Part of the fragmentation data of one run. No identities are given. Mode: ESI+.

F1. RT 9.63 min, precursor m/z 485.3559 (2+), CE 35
87.0438/12; 89.0595/100; 101.0959/16; 103.0751/27; 133.0858/37; 145.1222/27; 147.1015/16; 159.1378/31; 191.1277/14; 203.1642/17

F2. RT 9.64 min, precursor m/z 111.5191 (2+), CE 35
42.0337/30; 75.9351/13; 88.5029/100; 89.0045/3; 97.5082/22; 100.0109/44; 111.5188/8; 116.9616/71; 134.9721/17; 157.9881/6

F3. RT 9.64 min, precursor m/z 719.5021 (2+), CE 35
101.0957/34; 103.0749/45; 133.0854/100; 145.1218/84; 147.1011/39; 159.1374/74; 177.1117/37; 189.1481/43; 191.1274/35; 702.5066/35

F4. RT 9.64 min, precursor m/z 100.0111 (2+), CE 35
42.0337/32; 43.0176/80; 44.0129/42; 55.0176/32; 55.0540/100; 56.0493/31; 72.0442/24; 72.0805/49; 83.0852/33; 178.2890/49

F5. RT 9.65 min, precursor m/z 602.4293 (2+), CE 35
89.0593/100; 103.0749/21; 133.0854/57; 145.1218/48; 147.1011/26; 159.1374/34; 177.1117/24; 178.2913/28; 203.1636/26; 602.4269/25

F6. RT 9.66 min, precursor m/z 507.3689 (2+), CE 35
87.0439/15; 89.0595/100; 101.0595/14; 101.0959/14; 103.0751/35; 133.0858/52; 147.1015/21; 159.1378/44; 177.1122/15; 191.1278/14

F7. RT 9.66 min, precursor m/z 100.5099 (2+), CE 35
42.0337/11; 43.0177/52; 44.0129/3; 55.0540/11; 58.0285/3; 59.0601/25; 60.0441/100; 72.0805/3; 178.2822/4; 178.2923/7

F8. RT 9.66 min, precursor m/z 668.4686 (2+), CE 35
89.0593/100; 103.0749/29; 133.0854/90; 145.1220/26; 149.6006/28; 149.6106/43; 149.6210/37; 159.1373/53; 177.1116/33; 668.4670/72

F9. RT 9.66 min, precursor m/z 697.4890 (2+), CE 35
101.0956/24; 131.1062/28; 133.0854/96; 145.1218/87; 147.1011/28; 177.1116/32; 178.2846/23; 189.1480/52; 191.1273/25; 697.4888/100

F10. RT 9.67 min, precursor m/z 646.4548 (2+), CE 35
89.0593/100; 101.0593/17; 103.0749/36; 133.0854/93; 145.1217/19; 147.1011/26; 159.1375/47; 177.1118/28; 178.2891/47; 646.4535/53

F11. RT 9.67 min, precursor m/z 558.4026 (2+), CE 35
87.0438/13; 89.0594/100; 101.0958/19; 103.0750/13; 131.1064/12; 133.0856/28; 145.1221/44; 147.1013/12; 189.1484/17; 191.1277/14

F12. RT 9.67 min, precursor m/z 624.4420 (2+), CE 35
87.0437/20; 89.0594/100; 103.0750/35; 133.0855/80; 145.1219/26; 147.1011/30; 159.1375/60; 177.1117/24; 178.2905/48; 624.4410/38

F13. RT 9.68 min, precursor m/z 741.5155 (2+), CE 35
103.0750/21; 133.0856/75; 145.1220/27; 147.1013/17; 159.1376/39; 177.1120/25; 178.2909/26; 191.1275/14; 203.1639/21; 741.5177/100

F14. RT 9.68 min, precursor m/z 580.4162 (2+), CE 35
89.0593/100; 103.0749/23; 133.0854/63; 145.1219/47; 147.1010/22; 159.1374/31; 177.1116/22; 189.1480/18; 191.1273/19; 203.1636/29

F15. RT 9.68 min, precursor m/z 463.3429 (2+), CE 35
87.0438/12; 89.0595/100; 101.0959/17; 103.0751/33; 133.0858/39; 145.1222/23; 147.1015/23; 159.1378/45; 191.1278/15; 203.1642/14

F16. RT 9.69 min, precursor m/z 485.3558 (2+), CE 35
87.0438/15; 89.0595/100; 101.0595/15; 103.0751/45; 115.1115/15; 133.0857/48; 147.1015/23; 159.1378/46; 177.1122/13; 191.1278/16

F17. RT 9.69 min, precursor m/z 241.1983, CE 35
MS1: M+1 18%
55.0540/2; 59.0309/3; 75.0258/100; 93.0363/71; 115.0570/7; 116.0523/9; 241.1979/5

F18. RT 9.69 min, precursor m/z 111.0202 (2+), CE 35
42.0337/41; 75.9352/17; 88.5030/100; 93.9457/5; 97.5082/39; 100.0110/89; 116.9617/92; 134.9723/49; 157.9883/25; 178.2899/5

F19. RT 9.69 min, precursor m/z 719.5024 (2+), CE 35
101.0594/25; 101.0957/25; 103.0749/33; 131.1061/24; 133.0854/100; 145.1219/45; 147.1010/33; 159.1375/67; 177.1116/33; 203.1635/31

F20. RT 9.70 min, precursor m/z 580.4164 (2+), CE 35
89.0593/100; 101.0957/18; 103.0749/31; 133.0854/59; 145.1219/36; 147.1010/22; 159.1374/32; 178.2922/22; 191.1270/25; 203.1635/28

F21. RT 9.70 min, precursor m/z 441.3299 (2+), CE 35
89.0595/100; 101.0595/13; 101.0959/20; 103.0751/28; 133.0858/26; 145.1222/31; 147.1015/19; 159.1378/25; 191.1279/12; 203.1642/19

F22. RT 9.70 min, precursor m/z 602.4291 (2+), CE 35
89.0593/100; 103.0749/36; 133.0854/77; 145.1218/20; 147.1011/26; 159.1375/58; 177.1117/28; 191.1271/21; 203.1635/18; 602.4263/23

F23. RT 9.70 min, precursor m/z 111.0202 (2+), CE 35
42.0337/31; 58.9324/3; 75.9351/15; 88.5029/100; 89.0045/4; 97.5081/22; 100.0108/42; 116.9616/75; 134.9721/17; 157.9880/6

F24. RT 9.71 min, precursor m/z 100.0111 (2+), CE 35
43.0177/100; 44.0129/27; 55.0177/25; 55.0540/82; 56.0492/32; 58.0285/30; 72.0805/35; 83.0852/29; 178.2838/70; 178.2940/43

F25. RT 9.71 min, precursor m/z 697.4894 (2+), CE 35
103.0749/26; 131.1062/24; 133.0854/100; 145.1218/46; 147.1011/25; 159.1375/43; 177.1118/32; 191.1274/21; 203.1636/24; 697.4890/89

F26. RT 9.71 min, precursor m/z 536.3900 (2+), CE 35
87.0438/13; 89.0594/100; 101.0957/19; 103.0750/14; 133.0855/27; 145.1219/44; 147.1012/16; 189.1481/15; 191.1274/15; 203.1637/14

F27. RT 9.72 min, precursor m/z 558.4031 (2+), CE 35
87.0438/14; 89.0595/100; 101.0959/17; 103.0751/23; 133.0857/43; 145.1222/29; 147.1014/20; 159.1378/32; 191.1278/16; 203.1641/15

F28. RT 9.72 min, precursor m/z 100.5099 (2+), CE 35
42.0336/10; 43.0177/55; 44.0129/5; 44.0493/3; 55.0540/13; 58.0285/4; 59.0601/31; 60.0441/100; 72.0805/5; 178.2900/11

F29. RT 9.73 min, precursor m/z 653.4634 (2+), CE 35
89.0594/100; 103.0750/20; 133.0854/50; 145.1218/55; 147.1011/23; 177.1117/20; 189.1481/22; 191.1275/19; 203.1635/21; 653.4626/37

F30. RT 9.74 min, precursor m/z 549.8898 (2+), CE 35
87.0438/16; 89.0594/100; 101.0957/12; 103.0750/24; 133.0856/39; 145.1220/21; 147.1013/17; 159.1376/28; 177.1118/16; 191.1273/14

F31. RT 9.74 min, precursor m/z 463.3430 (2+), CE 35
87.0438/15; 89.0594/100; 101.0594/18; 101.0958/13; 103.0750/44; 115.1114/15; 133.0856/49; 147.1012/27; 159.1376/38; 191.1274/14

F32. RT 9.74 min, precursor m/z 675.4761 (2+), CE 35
103.0749/19; 133.0854/52; 145.1219/30; 159.1375/32; 177.1116/19; 178.2840/21; 184.0728/100; 191.1274/17; 203.1636/20; 675.4769/30

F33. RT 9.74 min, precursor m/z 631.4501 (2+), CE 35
89.0594/100; 103.0750/24; 133.0855/48; 145.1219/60; 159.1375/25; 177.1118/21; 178.2848/23; 189.1481/29; 191.1273/22; 203.1637/21

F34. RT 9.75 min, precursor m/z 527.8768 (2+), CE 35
87.0438/13; 89.0594/100; 101.0958/17; 103.0750/22; 133.0856/37; 145.1220/30; 147.1012/18; 159.1375/24; 203.1637/15; 386.2767/17

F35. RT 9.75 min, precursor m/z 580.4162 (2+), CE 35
89.0593/100; 101.0593/19; 103.0749/28; 133.0854/68; 145.1218/21; 147.1011/25; 159.1374/54; 177.1116/27; 191.1273/19; 580.4147/24

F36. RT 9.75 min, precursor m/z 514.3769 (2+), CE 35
89.0594/100; 101.0958/18; 103.0750/16; 131.1063/12; 133.0856/27; 145.1220/41; 147.1012/14; 159.1376/12; 191.1275/13; 203.1638/14

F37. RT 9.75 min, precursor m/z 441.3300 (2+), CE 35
89.0595/100; 101.0595/17; 101.0959/16; 103.0752/52; 115.1115/15; 133.0858/46; 145.1223/15; 147.1015/28; 159.1378/46; 191.1278/15

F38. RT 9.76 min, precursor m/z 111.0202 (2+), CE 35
42.0337/39; 75.9352/17; 79.4976/5; 88.5030/100; 93.9457/5; 97.5082/39; 100.0110/84; 116.9617/97; 134.9723/52; 157.9883/24

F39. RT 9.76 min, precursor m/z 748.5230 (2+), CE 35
101.0592/15; 101.0956/15; 103.0748/15; 133.0853/63; 145.1217/62; 147.1009/18; 177.1116/24; 189.1480/29; 191.1272/20; 748.5217/100

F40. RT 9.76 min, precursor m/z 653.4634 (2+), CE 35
89.0593/100; 103.0750/24; 131.1062/18; 133.0854/66; 145.1218/41; 147.1011/20; 159.1374/31; 177.1115/21; 191.1271/15; 203.1634/16

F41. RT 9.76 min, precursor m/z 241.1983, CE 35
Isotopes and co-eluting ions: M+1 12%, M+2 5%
55.0540/2; 59.0309/3; 75.0258/100; 77.0414/2; 93.0363/70; 115.0570/8; 116.0523/10; 241.1978/5

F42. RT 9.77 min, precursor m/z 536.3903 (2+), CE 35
89.0594/100; 101.0958/16; 103.0750/29; 131.1063/14; 133.0855/43; 145.1219/24; 147.1012/20; 159.1375/39; 191.1274/16; 203.1637/19

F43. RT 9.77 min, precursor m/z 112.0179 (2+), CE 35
42.0337/30; 58.9324/4; 75.9351/15; 88.5029/100; 89.0045/4; 97.5081/23; 100.0108/43; 116.9616/76; 134.9721/19; 157.9880/7

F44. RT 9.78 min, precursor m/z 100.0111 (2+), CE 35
43.0177/68; 44.0129/30; 55.0540/87; 56.0493/29; 58.0285/27; 72.0442/31; 72.0805/43; 77.0415/29; 178.2851/100; 178.2949/27

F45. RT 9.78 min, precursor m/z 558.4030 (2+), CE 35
89.0595/100; 101.0594/14; 103.0751/35; 133.0857/52; 145.1222/16; 147.1015/25; 159.1378/48; 177.1122/18; 178.2900/17; 191.1277/16

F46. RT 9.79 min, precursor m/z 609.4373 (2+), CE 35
89.0593/100; 103.0749/19; 131.1061/18; 133.0854/43; 145.1218/60; 147.1010/19; 189.1479/28; 191.1272/23; 203.1633/18; 609.4360/19

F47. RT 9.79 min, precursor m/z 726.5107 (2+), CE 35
101.0956/23; 131.1062/20; 133.0854/77; 145.1218/82; 147.1010/27; 177.1117/29; 189.1480/33; 191.1274/29; 203.1635/22; 726.5098/100

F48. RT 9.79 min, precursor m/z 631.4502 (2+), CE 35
89.0593/100; 103.0749/24; 133.0854/52; 145.1218/34; 147.1012/22; 159.1374/29; 178.2835/27; 178.2936/23; 191.1274/23; 203.1635/30

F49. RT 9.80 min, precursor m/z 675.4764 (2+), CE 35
103.0750/13; 133.0856/30; 145.1221/8; 147.1013/13; 159.1377/17; 177.1121/12; 178.2844/12; 184.0732/100; 191.1275/7; 675.4814/13

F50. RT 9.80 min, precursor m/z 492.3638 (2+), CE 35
89.0594/100; 101.0958/20; 103.0750/21; 131.1063/14; 133.0856/18; 145.1220/39; 147.1012/19; 159.1376/14; 191.1274/13; 203.1638/19

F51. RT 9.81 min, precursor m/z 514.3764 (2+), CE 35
89.0594/100; 101.0594/14; 101.0958/16; 103.0751/33; 133.0856/41; 145.1221/27; 147.1013/22; 159.1378/41; 191.1277/16; 203.1640/18

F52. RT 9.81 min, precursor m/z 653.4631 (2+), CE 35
89.0593/100; 103.0749/31; 133.0854/76; 145.1218/20; 147.1010/23; 159.1374/63; 177.1115/33; 191.1270/23; 203.1635/21; 653.4620/47

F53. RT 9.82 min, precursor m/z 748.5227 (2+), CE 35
101.0592/14; 103.0748/19; 133.0853/64; 145.1217/30; 147.1010/18; 159.1374/31; 177.1116/18; 191.1271/13; 203.1634/16; 748.5220/100

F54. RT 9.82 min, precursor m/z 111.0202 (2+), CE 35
42.0337/43; 58.9324/4; 75.9351/17; 88.5029/100; 93.9456/4; 97.5082/40; 100.0109/99; 116.9617/98; 134.9722/53; 157.9883/27

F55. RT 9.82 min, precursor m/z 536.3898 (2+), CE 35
87.0438/16; 89.0594/100; 101.0594/16; 103.0750/36; 133.0855/53; 147.1013/24; 159.1376/46; 177.1117/18; 184.0729/14; 191.1274/17

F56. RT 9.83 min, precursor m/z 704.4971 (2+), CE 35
133.0854/100; 145.1217/96; 147.1010/44; 159.1374/31; 177.1116/32; 184.0728/34; 189.1480/44; 191.1273/32; 203.1636/31; 704.4965/100

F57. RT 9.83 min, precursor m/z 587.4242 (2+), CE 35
89.0593/100; 103.0749/22; 131.1062/19; 133.0854/39; 145.1218/53; 147.1011/22; 159.1374/25; 189.1480/29; 191.1271/20; 203.1635/24

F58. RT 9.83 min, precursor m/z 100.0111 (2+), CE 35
43.0177/42; 44.0130/18; 44.0493/21; 55.0540/92; 56.0492/24; 58.0285/23; 72.0442/17; 72.0805/37; 77.0415/18; 178.2903/100

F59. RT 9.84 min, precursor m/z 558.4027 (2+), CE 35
87.0438/18; 89.0594/100; 101.0594/17; 103.0750/32; 133.0855/51; 147.1011/19; 149.6126/16; 159.1375/28; 497.1591/46; 498.1578/45

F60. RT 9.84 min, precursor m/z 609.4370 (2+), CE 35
89.0593/100; 103.0749/38; 133.0854/67; 145.1219/42; 147.1011/27; 159.1374/49; 178.2896/37; 191.1273/22; 203.1637/26; 609.4362/26

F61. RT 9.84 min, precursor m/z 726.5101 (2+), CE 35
103.0749/27; 131.1062/18; 133.0854/81; 145.1219/45; 147.1011/24; 159.1375/45; 177.1117/27; 191.1273/24; 203.1636/25; 726.5099/100

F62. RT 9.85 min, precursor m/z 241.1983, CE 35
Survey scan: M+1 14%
55.0540/3; 59.0309/3; 75.0258/100; 77.0414/2; 93.0363/67; 115.0570/8; 116.0522/8; 241.1976/6

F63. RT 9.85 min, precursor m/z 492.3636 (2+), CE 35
89.0595/100; 101.0595/16; 101.0958/16; 103.0751/43; 133.0857/37; 145.1221/22; 147.1014/27; 159.1378/50; 191.1277/17; 203.1641/19

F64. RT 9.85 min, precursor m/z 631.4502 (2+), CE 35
89.0593/100; 103.0749/31; 133.0854/82; 145.1221/22; 147.1011/21; 159.1375/55; 177.1115/22; 178.2860/35; 191.1275/24; 631.4485/26

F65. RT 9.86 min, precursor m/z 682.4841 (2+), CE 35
101.0957/31; 131.1062/33; 133.0854/93; 145.1218/100; 147.1010/39; 177.1118/33; 189.1480/42; 191.1272/43; 203.1635/34; 682.4822/95

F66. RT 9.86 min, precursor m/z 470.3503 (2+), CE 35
89.0594/100; 101.0957/22; 103.0750/27; 104.1066/16; 133.0855/18; 145.1219/37; 147.1012/18; 149.6165/18; 159.1375/25; 203.1637/21

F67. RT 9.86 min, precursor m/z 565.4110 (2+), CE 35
89.0594/100; 101.0958/19; 103.0750/18; 131.1063/15; 133.0855/26; 145.1219/49; 147.1012/17; 189.1481/15; 191.1274/15; 203.1638/17

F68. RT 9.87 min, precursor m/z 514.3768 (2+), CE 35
89.0593/100; 101.0593/23; 103.0749/45; 115.1113/18; 133.0854/55; 147.1011/27; 159.1374/47; 177.1118/18; 178.2885/19; 474.1570/19

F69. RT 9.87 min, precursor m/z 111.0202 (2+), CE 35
42.0337/41; 58.9324/4; 75.9351/17; 88.5030/100; 93.9457/5; 97.5082/39; 100.0109/92; 116.9617/94; 134.9723/49; 157.9883/24

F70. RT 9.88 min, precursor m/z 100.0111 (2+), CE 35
43.0177/62; 44.0129/32; 44.0493/25; 55.0176/31; 55.0540/100; 56.0492/29; 72.0441/24; 72.0805/39; 77.0415/25; 178.2902/89

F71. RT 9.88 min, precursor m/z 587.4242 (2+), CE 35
89.0593/100; 103.0749/38; 131.1061/22; 133.0854/66; 145.1218/31; 147.1010/34; 159.1374/63; 191.1271/26; 203.1634/28; 587.4238/22

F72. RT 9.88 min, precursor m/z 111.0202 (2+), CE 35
42.0337/31; 75.9351/15; 88.5029/100; 89.0045/5; 93.9456/3; 97.5082/23; 100.0109/44; 116.9616/79; 134.9721/19; 157.9880/7

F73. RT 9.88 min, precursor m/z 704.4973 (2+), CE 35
103.0749/40; 133.0853/100; 145.1217/45; 147.1010/31; 159.1373/62; 177.1115/31; 184.0728/36; 191.1273/30; 203.1635/32; 704.4952/98

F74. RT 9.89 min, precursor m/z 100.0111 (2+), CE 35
42.0337/11; 43.0177/58; 44.0130/3; 55.0540/15; 58.0648/3; 59.0601/34; 60.0442/100; 72.0805/6; 77.0415/3; 178.2856/3

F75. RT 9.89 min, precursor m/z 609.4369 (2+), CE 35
89.0594/100; 101.0593/23; 103.0749/44; 133.0855/73; 147.1013/29; 159.1375/63; 177.1116/24; 178.2880/47; 191.1274/21; 609.4349/39

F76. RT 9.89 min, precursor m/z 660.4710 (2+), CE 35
89.0593/100; 101.0956/19; 103.0749/19; 133.0854/43; 145.1218/56; 147.1011/25; 189.1480/23; 191.1273/19; 203.1635/20; 660.4689/34

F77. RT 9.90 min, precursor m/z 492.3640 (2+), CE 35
87.0438/17; 89.0594/100; 101.0593/18; 103.0750/52; 115.1114/16; 133.0855/46; 147.1012/30; 159.1375/53; 191.1273/16; 474.1571/46

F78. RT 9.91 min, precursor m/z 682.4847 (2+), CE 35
103.0750/41; 131.1062/26; 133.0854/100; 145.1218/64; 147.1011/36; 159.1374/80; 177.1118/35; 191.1273/41; 203.1637/46; 682.4824/99

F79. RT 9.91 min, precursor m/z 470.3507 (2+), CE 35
89.0594/100; 101.0593/17; 101.0957/19; 103.0750/53; 133.0855/37; 145.1219/24; 147.1011/26; 159.1375/62; 191.1274/18; 205.1430/18

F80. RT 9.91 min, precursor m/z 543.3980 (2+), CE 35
89.0594/100; 101.0958/19; 103.0750/24; 133.0856/25; 145.1220/44; 147.1012/20; 159.1375/17; 184.0730/20; 189.1481/16; 203.1637/20

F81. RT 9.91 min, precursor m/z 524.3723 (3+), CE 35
104.1069/17; 133.0858/6; 145.1223/3; 147.1015/2; 149.6184/2; 184.0733/100; 191.1277/3; 506.3597/6; 524.3704/67

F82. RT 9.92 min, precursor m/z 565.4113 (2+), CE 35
89.0595/100; 101.0594/16; 101.0958/15; 103.0751/34; 133.0857/42; 145.1222/26; 147.1014/24; 159.1378/45; 191.1277/17; 203.1641/21

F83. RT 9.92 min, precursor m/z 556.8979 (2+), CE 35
87.0438/16; 89.0594/100; 101.0957/21; 103.0750/36; 133.0855/40; 145.1220/22; 147.1012/25; 159.1376/44; 178.2854/21; 203.1638/18

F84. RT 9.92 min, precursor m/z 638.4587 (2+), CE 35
89.0593/100; 101.0957/18; 103.0749/18; 133.0854/40; 145.1218/59; 147.1011/27; 189.1480/24; 191.1272/21; 203.1634/21; 638.4556/21

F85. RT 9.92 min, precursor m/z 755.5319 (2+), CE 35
101.0958/21; 133.0856/59; 145.1220/58; 147.1012/25; 177.1120/22; 184.0732/21; 189.1483/24; 191.1276/22; 203.1639/25; 755.5339/100

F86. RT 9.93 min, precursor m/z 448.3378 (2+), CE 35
89.0595/100; 101.0595/18; 101.0959/25; 103.0751/52; 133.0858/26; 145.1222/25; 147.1015/31; 159.1378/60; 203.1641/23; 205.1434/16

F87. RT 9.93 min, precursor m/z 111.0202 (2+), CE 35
42.0337/42; 58.9324/4; 75.9351/19; 88.5029/94; 93.9456/5; 97.5081/37; 100.0108/89; 116.9615/100; 134.9720/56; 157.9880/27

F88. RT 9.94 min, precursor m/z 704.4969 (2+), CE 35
101.0593/23; 103.0749/47; 133.0854/100; 147.1011/40; 159.1375/60; 177.1118/39; 178.2836/29; 184.0728/49; 191.1273/27; 704.4958/74

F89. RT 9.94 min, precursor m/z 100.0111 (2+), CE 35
42.0337/27; 43.0177/80; 44.0129/26; 44.0493/25; 55.0540/93; 56.0492/29; 58.0285/26; 72.0442/19; 72.0805/46; 178.2878/100

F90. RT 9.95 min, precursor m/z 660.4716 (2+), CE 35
89.0593/100; 103.0749/28; 133.0854/65; 145.1218/38; 147.1011/26; 159.1375/62; 177.1117/21; 191.1274/23; 203.1636/27; 660.4693/45

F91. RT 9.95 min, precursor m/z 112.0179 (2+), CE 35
42.0337/34; 58.9324/4; 75.9352/15; 79.4975/3; 88.5030/100; 97.5082/25; 100.0110/49; 116.9617/78; 134.9723/19; 157.9883/9

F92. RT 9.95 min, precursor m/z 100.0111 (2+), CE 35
42.0337/12; 43.0177/52; 44.0130/3; 44.0494/3; 55.0540/14; 59.0601/39; 60.0441/100; 72.0440/4; 72.0805/4; 83.0853/3

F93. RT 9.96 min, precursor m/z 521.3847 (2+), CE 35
89.0595/100; 101.0959/24; 103.0752/27; 131.1065/15; 133.0857/20; 145.1222/46; 147.1014/20; 159.1378/23; 184.0732/18; 203.1640/24

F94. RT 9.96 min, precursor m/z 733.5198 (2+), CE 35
103.0750/32; 133.0854/86; 145.1218/69; 147.1011/32; 159.1374/31; 177.1116/34; 189.1481/26; 191.1273/30; 203.1636/30; 733.5226/100

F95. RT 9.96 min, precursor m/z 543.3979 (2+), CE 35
89.0595/100; 101.0595/17; 101.0958/16; 103.0751/38; 133.0857/42; 145.1222/26; 147.1014/27; 159.1378/50; 191.1277/18; 203.1640/21

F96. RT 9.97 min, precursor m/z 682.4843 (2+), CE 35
103.0749/39; 133.0854/100; 145.1219/21; 147.1010/33; 159.1374/61; 177.1115/31; 178.2836/31; 178.2937/24; 191.1270/31; 682.4819/68

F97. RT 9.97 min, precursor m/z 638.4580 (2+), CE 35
89.0593/100; 103.0749/33; 133.0854/66; 145.1218/49; 147.1011/28; 159.1375/60; 178.2909/31; 191.1271/26; 203.1637/30; 638.4560/44

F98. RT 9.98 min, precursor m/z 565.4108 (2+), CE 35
87.0438/16; 89.0594/100; 101.0594/22; 103.0750/44; 115.1114/18; 133.0855/51; 145.1219/15; 147.1011/29; 159.1375/53; 191.1273/18

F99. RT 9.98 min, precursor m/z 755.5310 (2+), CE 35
103.0749/22; 133.0855/66; 145.1220/30; 147.1012/23; 149.6136/17; 159.1376/46; 184.0731/21; 191.1276/17; 203.1639/23; 755.5334/100

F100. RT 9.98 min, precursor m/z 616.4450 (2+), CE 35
89.0593/100; 103.0749/24; 131.1061/22; 133.0854/46; 145.1217/51; 147.1011/27; 159.1375/32; 178.2883/22; 191.1271/22; 203.1635/25

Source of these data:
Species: Homo sapiens
Instrument: Thermo Orbitrap Fusion Lumos Tribrid
Treatment: CD19 CAR T cell therapy
Material: bone marrow serum
Clinical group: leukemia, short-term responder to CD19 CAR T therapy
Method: reversed-phase positive
Time: day 28 after CAR T infusion
Sample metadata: outcome: Short term responders
Dataset: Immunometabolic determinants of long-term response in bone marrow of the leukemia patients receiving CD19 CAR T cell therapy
